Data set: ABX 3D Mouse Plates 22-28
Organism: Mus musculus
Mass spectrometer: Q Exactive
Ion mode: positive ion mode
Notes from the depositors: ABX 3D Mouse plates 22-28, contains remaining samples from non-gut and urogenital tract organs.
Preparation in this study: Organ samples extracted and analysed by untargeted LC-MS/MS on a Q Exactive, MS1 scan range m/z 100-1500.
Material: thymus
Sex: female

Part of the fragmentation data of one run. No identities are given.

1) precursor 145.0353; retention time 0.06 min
145.0349, 1 | 126.9557, 2
122.0193, 100 | 121.9662, 14
118.9679, 1 | 104.0088, 3
103.9558, 1 | 102.9702, 1
97.0078, 5 | 84.9599, 11
78.9974, 1

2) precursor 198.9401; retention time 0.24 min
181.9796, 31 | 180.9915, 17
179.9912, 54 | 179.9742, 30
172.0812, 13 | 156.9752, 23
154.9421, 15 | 154.1346, 18
140.9952, 84 | 138.0524, 13
135.1602, 15 | 127.9018, 12
114.8930, 100 | 110.0716, 16
96.9282, 21 | 84.9600, 60

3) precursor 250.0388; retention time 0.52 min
250.0384, 6 | 240.0549, 30
222.0440, 100 | 204.0338, 8
196.2135, 5 | 179.0015, 5
176.0390, 8 | 150.9067, 5
136.0613, 33 | 134.0331, 6
95.8847, 4 | 84.9600, 19
82.0739, 5 | 72.9602, 4
70.0657, 4 | 62.0114, 4
56.9653, 36

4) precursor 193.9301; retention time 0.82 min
193.9305, 15 | 188.9248, 15
170.9141, 11 | 135.0441, 100
107.0491, 4 | 84.9599, 2
58.0656, 31

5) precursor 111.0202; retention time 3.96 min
98.0074, 9 | 97.0095, 30
96.0097, 3 | 93.0702, 4
89.0020, 27 | 88.9688, 4
88.9524, 20 | 88.0043, 100
87.0042, 57 | 83.0604, 4
83.0050, 2 | 78.9993, 2
78.9596, 3 | 77.9990, 5
72.9377, 3 | 70.9582, 17
70.9421, 75 | 69.9344, 6
56.9654, 3 | 55.9349, 3
55.0548, 4 | 55.0147, 2

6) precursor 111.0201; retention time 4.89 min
108.9584, 1 | 98.0071, 8
97.0096, 36 | 96.0096, 6
94.0045, 1 | 93.0701, 2
93.0446, 1 | 90.9477, 1
89.0021, 35 | 88.9524, 14
88.0044, 100 | 87.0042, 75
83.0608, 2 | 83.0494, 1
79.0183, 2 | 78.9992, 4
77.9990, 16 | 72.9375, 4
70.9581, 8 | 70.9421, 49
70.0656, 4 | 70.0290, 1
69.9344, 2 | 69.0450, 2
67.0547, 1 | 57.9353, 1
55.0548, 2

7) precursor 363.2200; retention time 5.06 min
363.2155, 100 | 345.2039, 22
239.9852, 6 | 203.1429, 8
156.9187, 7 | 128.0829, 5
99.0802, 9 | 81.9206, 5
71.0859, 6 | 57.0403, 5

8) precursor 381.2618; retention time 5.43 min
381.2665, 100 | 267.7769, 8
69.8873, 6

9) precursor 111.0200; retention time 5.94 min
98.0074, 7 | 97.0097, 34
96.0095, 2 | 89.0021, 23
88.9525, 5 | 88.0044, 100
87.0042, 45 | 83.0608, 1
78.9992, 6 | 77.9991, 13
72.9374, 2 | 70.9581, 3
70.9422, 13 | 70.0656, 2
57.9354, 2

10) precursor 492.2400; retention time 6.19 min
492.2446, 8 | 450.2024, 9
449.1979, 100 | 431.1888, 11
430.4463, 9 | 228.9780, 9
210.9679, 27 | 172.9521, 25
154.9420, 30 | 150.8267, 6
136.9315, 33 | 135.1333, 6

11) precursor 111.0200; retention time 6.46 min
98.0073, 8 | 97.0097, 31
96.0096, 2 | 89.0021, 23
88.9524, 1 | 88.0044, 100
87.0042, 21 | 79.9966, 1
78.9991, 5 | 77.9990, 6
70.9582, 1 | 70.9422, 4
57.9353, 1

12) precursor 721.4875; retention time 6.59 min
721.4865, 14 | 624.4869, 4
335.2203, 6 | 293.3384, 4
271.8339, 4 | 185.0763, 5
184.0735, 100 | 125.0001, 4
115.0014, 3 | 104.1065, 4
86.0966, 18 | 84.0808, 4
72.0811, 4 | 70.0655, 4

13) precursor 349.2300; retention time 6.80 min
349.2346, 100 | 284.2625, 4
275.2816, 3 | 167.9746, 3
140.8666, 4 | 86.8991, 3
68.8958, 2 | 64.0780, 3

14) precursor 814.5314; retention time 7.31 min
454.1541, 3 | 401.8823, 2
211.8309, 3 | 185.0770, 4
184.0735, 100 | 183.1158, 2
178.1826, 2 | 164.0085, 5
120.9661, 13 | 120.8705, 2
86.0967, 12

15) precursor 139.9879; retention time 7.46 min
139.9879, 5 | 126.9672, 1
117.9756, 1 | 116.9719, 100
98.9613, 9 | 74.0967, 6
57.9353, 17 | 56.9653, 1

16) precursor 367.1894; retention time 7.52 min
344.1719, 4 | 339.1672, 11
326.1632, 11 | 321.1575, 58
304.1487, 10 | 303.1462, 100
285.1350, 26 | 203.0216, 14
199.0266, 13 | 191.0220, 10
189.0059, 46 | 187.0267, 15
185.0110, 14 | 183.0686, 4
181.0528, 20 | 177.0057, 30
174.9902, 45 | 173.0110, 54
170.9954, 15 | 158.9952, 31
157.0158, 13 | 156.9796, 9
145.0158, 16 | 143.0006, 11
140.0006, 11 | 131.0003, 19
116.9846, 15 | 116.9720, 31

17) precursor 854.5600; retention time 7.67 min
671.4947, 2 | 625.1257, 1
185.0771, 1 | 184.0737, 100
146.9820, 26 | 125.0003, 5
109.1013, 1 | 95.0857, 2
93.0698, 1 | 86.0966, 35
81.0699, 1 | 71.0733, 1
69.0703, 1 | 67.0548, 2
60.0813, 2

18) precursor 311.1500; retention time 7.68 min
311.1538, 4 | 309.1365, 10
269.1052, 4 | 267.0892, 3
239.0573, 4 | 217.0371, 8
213.0424, 8 | 209.0837, 9
203.0215, 39 | 199.0266, 24
195.0683, 9 | 191.0014, 4
189.0059, 100 | 185.0473, 5
185.0109, 45 | 181.0526, 15
174.9902, 52 | 171.0320, 9
170.9952, 25 | 169.0157, 4
167.0367, 12 | 157.0161, 12
153.0213, 9 | 145.0160, 9
143.0005, 19 | 140.9845, 7
131.0003, 29 | 116.9843, 6

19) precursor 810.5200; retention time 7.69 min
627.4523, 3 | 377.1699, 2
364.3934, 2 | 276.3308, 2
188.9876, 2 | 186.0778, 3
185.0769, 12 | 184.0737, 100
163.8731, 2 | 163.1059, 2
146.9819, 60 | 124.9999, 5
95.0853, 2 | 86.0967, 49
83.0859, 3 | 81.0701, 3
71.0734, 3 | 69.0703, 2
67.0547, 2 | 60.9506, 2

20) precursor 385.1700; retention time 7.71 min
385.1689, 83 | 235.0280, 7
231.0675, 8 | 223.0274, 17
215.0209, 10 | 211.0267, 23
209.0110, 23 | 207.0318, 7
205.0155, 9 | 203.0213, 8
201.0059, 8 | 199.0264, 9
197.0106, 11 | 191.0361, 8
191.0009, 8 | 189.0060, 100
186.9905, 7 | 185.0111, 23
182.9957, 8 | 174.9905, 38
170.9952, 21 | 169.0161, 9
157.0157, 11 | 155.0005, 10
153.9918, 8 | 143.0006, 12
140.9851, 35 | 131.0009, 7

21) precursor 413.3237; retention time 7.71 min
413.3234, 100 | 339.2145, 6
255.0061, 8 | 234.2462, 6
208.2600, 6 | 184.0744, 12
147.0553, 6 | 95.0852, 6
86.0967, 9 | 78.1047, 5
64.9648, 5

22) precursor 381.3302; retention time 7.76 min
381.3298, 100 | 365.2939, 3
363.3198, 4 | 275.0548, 2
184.0731, 2 | 145.0429, 25
129.0477, 20 | 80.0399, 2
70.0902, 2 | 55.9065, 2

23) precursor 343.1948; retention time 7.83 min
343.1944, 100 | 189.8129, 7
101.0969, 6 | 56.9653, 6

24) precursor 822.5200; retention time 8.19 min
765.9873, 5 | 763.4537, 8
639.4666, 9 | 620.4961, 5
484.7661, 5 | 199.2012, 4
184.0735, 100 | 146.9821, 16
120.8819, 4 | 86.0967, 54
77.9594, 4

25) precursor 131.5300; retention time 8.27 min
121.9661, 2 | 117.9597, 4
116.9721, 6 | 115.9641, 19
113.9637, 2 | 111.0202, 2
100.0145, 2 | 98.0073, 8
97.0096, 32 | 89.0020, 25
88.0043, 100 | 87.0041, 5
79.9968, 1 | 78.9991, 5
77.9991, 2 | 62.9295, 2
57.9353, 3

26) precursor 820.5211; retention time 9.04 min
186.0780, 4 | 185.0771, 15
184.0735, 100 | 167.9798, 1
124.9997, 4 | 104.1071, 1
87.1000, 1 | 86.0966, 12
60.0813, 3

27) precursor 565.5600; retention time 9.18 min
365.9019, 7 | 310.3107, 75
309.3286, 7 | 307.2250, 7
299.3052, 10 | 282.2785, 100
281.2952, 10 | 167.1926, 7

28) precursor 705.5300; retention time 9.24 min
705.5237, 33 | 528.5724, 6
521.2322, 6 | 429.4087, 6
423.2703, 7 | 367.2451, 13
270.0956, 6 | 184.0736, 100

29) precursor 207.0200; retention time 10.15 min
184.0016, 11 | 165.9911, 8
156.9911, 6 | 142.9749, 1
133.9747, 21 | 122.9249, 2
116.9721, 2 | 115.9641, 100
74.9382, 1

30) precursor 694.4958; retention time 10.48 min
663.4580, 13 | 607.3958, 45
599.4211, 8 | 551.3275, 46
538.4572, 7 | 495.2663, 100
439.2023, 85 | 399.8149, 8
383.1416, 56 | 327.0770, 22
142.0855, 7 | 127.8418, 8
111.8923, 6 | 57.0704, 33
50.0120, 5

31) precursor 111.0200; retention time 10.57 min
98.0073, 6 | 97.0096, 38
89.0020, 26 | 88.0043, 100
83.0606, 1 | 79.9969, 1
78.9990, 5 | 70.0655, 3
69.0451, 1 | 57.9353, 1

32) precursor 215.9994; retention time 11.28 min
173.9886, 60 | 126.1393, 6
124.8909, 6 | 87.9771, 100
82.9023, 6

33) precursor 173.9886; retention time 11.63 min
142.0059, 52 | 134.9364, 43
132.0813, 100 | 118.9671, 66
87.9769, 66 | 74.9271, 46
61.0559, 39
